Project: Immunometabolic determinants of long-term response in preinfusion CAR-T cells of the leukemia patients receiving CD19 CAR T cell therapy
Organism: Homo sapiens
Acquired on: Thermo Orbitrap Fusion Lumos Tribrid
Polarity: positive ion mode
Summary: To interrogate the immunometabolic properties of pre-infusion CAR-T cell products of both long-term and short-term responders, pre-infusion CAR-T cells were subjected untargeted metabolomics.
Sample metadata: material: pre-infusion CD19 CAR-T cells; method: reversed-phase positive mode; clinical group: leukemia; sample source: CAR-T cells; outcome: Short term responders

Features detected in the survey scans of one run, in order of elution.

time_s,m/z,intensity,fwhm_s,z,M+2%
530,493.335,2.8e5,34,-,-
530,204.138,1.0e6,4,1,-
532,124.052,8.7e5,9,1,-
532,530.288,5.4e5,3,1,-
532,837.680,1.5e5,27,-,-
533,163.075,2.9e5,6,-,-
534,312.363,1.1e6,3,1,-
534,520.340,2.4e5,6,-,-
535,721.557,2.1e5,36,-,-
535,178.285,8.0e5,5,-,-
536,244.198,1.8e5,38,-,-
536,123.055,6.7e5,7,-,-
536,113.071,5.1e5,4,-,-
536,163.098,3.4e5,3,-,-
536,298.274,2.0e5,5,-,-
537,826.723,3.4e5,57,-,-
537,243.205,3.0e5,17,-,-
537,394.329,2.1e5,3,-,-
537,214.217,2.1e5,4,-,-
537,809.587,1.2e6,57,-,-
537,802.590,1.2e6,27,1,-
537,820.546,1.2e6,41,1,-
537,799.707,1.0e6,54,-,-
537,827.730,1.0e6,62,-,-
537,835.604,9.0e5,60,1,-
537,701.560,8.1e5,52,1,-
537,813.619,7.6e5,50,-,-
537,787.669,7.2e5,54,-,-
537,111.020,7.1e5,15,-,-
537,754.536,6.7e5,63,1,-
537,650.440,5.6e5,2,-,-
537,704.523,5.2e5,55,-,-
537,184.073,4.8e5,56,-,-
537,850.715,4.8e5,36,-,-
537,326.378,4.7e5,3,1,-
537,141.983,4.6e5,61,-,-
537,816.575,4.6e5,12,1,-
537,759.638,4.3e5,57,-,-
537,429.089,3.9e5,3,1,-
537,822.692,3.5e5,49,-,-
537,725.557,3.5e5,33,1,-
537,794.531,2.8e5,38,1,-
537,814.559,2.8e5,6,-,-
537,379.265,2.4e5,20,-,-
537,851.599,2.3e5,28,-,-
537,790.623,2.1e5,41,-,-
537,818.591,1.8e5,7,-,-
537,572.437,1.8e5,4,-,-
537,788.544,1.8e5,19,-,-
537,754.592,1.7e5,16,-,-
537,840.575,1.5e5,31,-,-
537,813.546,1.4e5,9,-,-
537,678.471,1.4e5,5,-,-
538,413.308,1.6e5,14,-,-
539,528.411,2.0e5,4,-,-
539,556.304,1.9e5,3,-,-
539,922.486,1.5e5,25,-,-
539,692.559,1.4e5,61,-,-
539,812.672,3.3e5,46,-,-
540,801.684,7.4e5,60,-,-
540,720.554,4.4e5,56,-,-
540,747.573,3.2e5,40,-,-
540,744.554,2.8e5,53,-,-
540,708.545,2.0e5,52,-,-
540,838.631,2.0e5,14,-,-
540,852.606,1.4e5,9,-,-
540,277.180,3.1e5,3,-,-
540,262.144,2.7e5,3,-,-
540,484.385,2.2e5,4,-,-
541,139.988,8.0e5,21,-,-
541,391.788,1.6e5,28,-,-
541,852.730,1.4e5,52,-,-
541,178.283,7.6e5,2,-,-
541,823.566,5.7e5,34,-,-
541,472.340,4.6e5,3,1,-
541,850.595,4.4e5,50,-,-
541,421.233,4.1e5,2,-,-
541,299.162,4.1e5,3,-,-
541,802.726,4.0e5,50,-,-
541,753.589,3.0e5,46,-,-
541,705.526,2.5e5,29,-,-
541,202.089,2.2e5,23,-,-
541,202.087,2.2e5,11,-,-
541,440.358,1.8e5,4,-,-
541,267.232,1.7e5,9,-,-
541,721.592,1.7e5,6,-,-
541,475.298,1.5e5,23,-,-
541,837.617,1.5e5,18,-,-
541,383.261,1.4e5,21,-,-
542,788.673,3.0e5,45,1,-
543,395.277,8.7e5,3,1,-
543,340.274,4.2e5,36,-,-
543,123.080,3.6e5,31,-,-
543,842.590,1.9e5,22,-,-
543,805.555,1.9e5,6,-,-
543,308.280,1.6e5,3,-,-
544,291.253,2.2e5,3,-,-
544,454.293,2.1e5,3,-,-
544,801.721,1.8e5,56,-,-
544,572.335,1.4e5,4,-,-
545,116.052,8.5e5,2,-,-
545,140.082,7.7e5,3,-,-
545,258.243,4.4e5,8,-,-
545,200.201,1.8e5,6,-,-
545,226.098,1.7e5,2,-,-
545,830.748,1.2e6,64,-,-
545,815.699,1.1e6,59,-,-
545,785.654,6.9e5,55,-,-
545,811.669,6.7e5,56,-,-
545,746.569,5.7e5,62,-,-
545,807.572,4.7e5,50,-,-
545,357.282,3.9e5,24,-,-
545,213.167,3.7e5,27,-,-
545,718.575,3.2e5,33,-,-
545,718.538,2.5e5,50,1,-
545,798.701,2.4e5,32,-,-
545,270.251,2.2e5,3,-,-
545,748.583,2.2e5,27,-,-
545,480.309,2.1e5,4,-,-
545,720.589,1.9e5,28,-,-
545,254.194,1.5e5,18,-,-
545,768.589,1.4e5,28,-,-
545,828.606,1.4e5,3,-,-
546,123.080,3.3e5,4,-,-
546,530.325,2.4e5,3,-,-
546,770.568,1.6e5,60,1,-
546,372.347,1.5e5,3,-,-
546,717.592,1.4e5,3,-,-
547,394.329,1.7e5,2,-,-
547,116.053,6.8e5,14,-,-
548,128.118,4.7e5,2,-,-
548,279.159,4.0e5,5,-,-
548,326.378,2.7e5,3,-,-
548,389.112,2.7e5,3,-,-
548,140.118,1.7e5,6,-,-
548,149.045,1.4e5,3,-,-
549,149.023,6.7e5,5,-,-
549,745.558,1.4e5,42,-,-
549,806.568,1.2e6,61,-,-
549,746.607,7.9e5,52,-,-
549,650.440,6.5e5,12,-,-
549,816.703,6.2e5,56,1,-
549,383.298,4.2e5,25,-,-
549,850.553,3.4e5,3,-,-
549,882.492,3.2e5,7,-,-
549,775.603,2.9e5,41,-,-
549,100.510,2.6e5,12,-,-
549,786.652,2.2e5,24,-,-
549,764.598,1.8e5,34,-,-
549,849.710,1.8e5,44,-,-
549,809.651,1.7e5,23,-,-
549,843.593,1.5e5,14,-,-
549,158.961,1.5e5,12,-,-
550,123.080,3.1e5,3,-,-
551,124.087,7.1e5,5,-,-
551,856.755,2.4e5,40,-,-
551,212.143,1.8e5,3,-,-
551,754.592,1.4e5,11,-,-
551,178.285,9.7e5,8,-,-
551,341.287,5.1e5,25,1,-
551,651.443,2.2e5,13,-,-
552,747.610,3.4e5,18,-,-
552,772.621,2.0e5,18,1,-
552,797.625,1.8e5,58,-,-
552,719.578,1.6e5,25,-,-
552,255.232,1.4e5,9,-,-
552,768.589,1.4e5,8,-,-
552,355.284,7.2e5,3,-,-
552,111.092,6.6e5,4,-,-
552,395.277,6.0e5,3,1,14
552,378.781,4.4e5,25,2,-
553,140.082,9.9e5,3,-,-
553,113.071,7.0e5,6,-,-
553,323.277,3.2e5,25,-,-
553,140.996,1.4e5,60,-,-
554,354.410,1.2e6,3,1,-
554,123.080,3.6e5,6,-,-
554,480.309,2.0e5,4,-,-
555,368.425,4.2e5,3,-,-
556,118.086,9.7e5,4,-,-
556,416.353,2.2e5,9,-,-
556,384.301,1.5e5,14,-,-
556,228.232,5.8e5,7,-,-
557,355.284,1.2e6,3,1,-
557,395.277,1.1e6,3,1,-
557,373.295,2.8e5,2,-,-
557,390.322,2.7e5,3,-,-
557,337.274,2.3e5,4,-,-
557,324.290,1.4e5,8,-,-
558,494.812,6.7e5,4,1,-
558,146.980,2.9e5,5,-,-
558,778.584,1.9e5,10,-,-
558,492.816,1.7e5,4,-,-
558,405.319,1.5e5,4,-,-
558,144.982,7.0e5,5,-,-
558,113.964,6.0e5,4,-,-
558,141.959,5.3e5,4,-,-
558,182.985,5.1e5,5,-,-
558,110.020,2.3e5,3,-,-
558,527.850,1.8e5,3,-,-
